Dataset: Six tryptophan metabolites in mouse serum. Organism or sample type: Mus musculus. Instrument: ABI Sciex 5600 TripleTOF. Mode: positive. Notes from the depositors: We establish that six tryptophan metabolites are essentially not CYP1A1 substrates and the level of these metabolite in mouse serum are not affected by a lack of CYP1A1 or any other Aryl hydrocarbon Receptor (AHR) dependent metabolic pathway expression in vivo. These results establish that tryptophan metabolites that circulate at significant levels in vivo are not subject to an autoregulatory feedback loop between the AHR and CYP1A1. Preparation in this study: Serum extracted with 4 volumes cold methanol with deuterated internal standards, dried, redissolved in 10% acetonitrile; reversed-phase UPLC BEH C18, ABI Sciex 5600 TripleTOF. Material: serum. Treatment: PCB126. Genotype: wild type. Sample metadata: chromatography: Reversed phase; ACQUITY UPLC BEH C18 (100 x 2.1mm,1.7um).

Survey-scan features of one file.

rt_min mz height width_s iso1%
3.76 157.0825 6.6e2 21 -
3.76 525.3622 4.7e2 12 -
3.76 142.9609 4.4e2 21 -
3.76 821.3765 3.9e2 31 -
3.76 387.1990 3.7e2 14 -
3.76 215.0160 3.6e2 14 -
3.76 190.9333 3.4e2 21 -
3.76 426.3107 3.4e2 24 -
3.76 116.0714 3.1e2 19 -
3.76 542.3984 2.8e2 14 -
3.76 329.1547 2.7e2 19 -
3.76 102.0919 2.6e2 10 -
3.76 183.0658 1.8e2 36 -
3.76 130.0499 1.2e2 29 -
3.76 53.8444 1.2e2 52 -
3.80 447.2918 1.4e3 10 -
3.80 257.1362 1.4e3 40 -
3.80 309.2267 1.1e3 10 19
3.80 201.0746 9.5e2 12 -
3.80 131.9291 6.3e2 43 -
3.80 117.9343 6.0e2 178 -
3.80 251.1864 5.8e2 19 -
3.80 517.2984 5.6e2 19 -
3.80 81.9367 4.4e2 12 -
3.80 143.9581 4.4e2 14 -
3.80 316.1795 4.3e2 10 -
3.80 484.3541 4.0e2 17 -
3.80 214.1125 4.0e2 19 -
3.80 171.9918 4.0e2 26 -
3.80 55.0110 3.6e2 12 -
3.80 139.9618 3.6e2 14 -
3.80 355.0717 3.5e2 17 -
3.80 73.9458 2.1e2 17 -
3.88 820.8711 2.5e2 21 -
3.92 152.0974 1.3e3 7 -
3.92 275.1102 1.1e3 24 -
3.96 304.1507 8.2e2 14 -
3.96 55.0081 2.7e2 21 -
4.00 245.0979 2.7e2 17 -
4.00 295.0909 2.1e2 21 -
4.00 289.1267 1.4e2 10 -
4.00 77.9986 8.6e1 14 -
4.00 184.0591 7.8e1 14 -
4.04 473.2717 4.9e2 12 -
4.04 360.2057 3.9e2 12 -
4.04 385.1439 3.8e2 10 -
4.04 271.1138 3.8e2 19 -
4.04 390.2528 3.6e2 17 -
4.04 286.1388 3.1e2 19 -
4.04 570.3915 2.3e2 29 -
4.04 821.8709 2.1e2 24 -
4.04 195.9124 1.9e2 21 -
4.04 454.2998 1.8e2 17 -
4.04 275.1629 1.7e2 21 -
4.04 195.1003 1.7e2 12 -
4.04 167.0697 1.6e2 12 -
4.04 341.0921 1.4e2 21 -
4.04 113.0594 1.3e2 50 -
4.04 112.0071 1.2e2 17 -
4.04 185.1153 1.1e2 14 -
4.04 108.9605 8.0e1 24 -
4.08 199.0956 1.5e3 10 13
4.08 239.0894 1.1e3 10 -
4.08 287.1470 2.0e2 64 -
4.08 547.5794 1.7e2 14 -
4.08 167.1054 1.1e2 24 -
4.08 187.9241 1.1e2 31 -
4.08 259.1163 9.9e1 19 -
4.08 313.2364 8.2e1 21 -
4.12 327.1779 3.4e2 21 -
4.12 272.1560 3.2e2 14 -
4.12 138.9731 2.8e2 17 -
4.12 271.1172 2.7e2 24 -
4.12 125.9857 2.6e2 83 -
4.12 172.9561 2.1e2 21 -
4.12 294.1951 1.7e2 36 -
4.12 137.9637 1.7e2 36 -
4.12 156.0420 1.5e2 33 -
4.12 235.1683 1.4e2 36 -
4.12 55.0121 1.3e2 19 -
4.12 179.0692 1.2e2 12 -
4.12 219.0779 1.2e2 12 -
4.12 184.9241 1.0e2 43 -
4.12 410.2829 9.3e1 17 -
4.16 225.0732 2.6e2 14 -
4.16 429.2475 1.8e2 21 -
4.20 483.3527 3.5e2 24 -
4.20 509.1360 2.4e2 12 -
4.20 159.0650 1.9e2 14 -
4.20 258.1388 1.6e2 45 -
4.20 303.8854 1.5e2 14 -
4.20 99.9692 1.3e2 26 -
4.24 190.0498 8.8e2 10 -
4.24 214.0516 7.4e2 14 -
4.24 308.0865 3.0e2 26 -
4.24 181.0835 2.4e2 29 -
4.24 279.0298 2.0e2 12 -
4.24 140.9612 8.0e1 19 -
4.28 231.1207 1.8e3 10 -
4.28 218.9704 3.1e2 14 -
